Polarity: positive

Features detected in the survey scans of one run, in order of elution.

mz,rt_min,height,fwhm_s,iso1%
158.002,7.78,3.5e1,11,-
171.992,7.79,1.6e1,8,-
130.970,7.80,6.4e1,24,-
115.965,7.81,1.4e1,8,-
186.955,7.82,5.2e1,8,-
130.012,7.82,2.1e1,22,-
275.193,7.83,1.5e1,5,-
158.006,7.85,3.8e1,6,-
112.018,7.86,3.3e1,18,-
139.991,7.86,1.8e1,4,-
186.959,7.90,3.8e1,4,-
487.243,7.93,3.9e1,4,-
569.274,7.93,2.9e1,3,-
684.202,7.93,2.8e1,4,-
273.211,7.93,2.3e1,6,-
602.311,7.94,8.2e1,5,-
283.229,7.94,7.1e1,5,-
505.243,7.95,6.1e1,6,-
513.244,7.95,6.0e1,3,-
1222.431,7.95,3.3e1,3,-
511.233,7.95,2.4e1,4,-
469.261,7.95,1.4e1,4,-
110.024,7.96,1.9e1,7,-
616.331,7.96,1.3e1,6,-
636.181,7.97,4.2e1,6,-
186.956,7.97,3.6e1,10,-
565.254,7.97,3.2e1,4,-
299.226,7.97,5.1e1,5,-
637.205,7.98,3.0e1,6,-
605.242,7.98,2.4e1,6,-
548.260,7.99,2.2e1,4,-
158.005,8.01,3.3e1,5,-
102.018,8.01,1.6e1,7,-
141.961,8.02,3.8e1,22,-
110.021,8.02,2.8e1,20,-
171.991,8.03,1.8e1,12,-
115.963,8.03,1.7e1,4,-
301.242,8.05,4.2e1,3,-
113.968,8.07,6.2e1,38,-
169.976,8.08,1.5e1,4,-
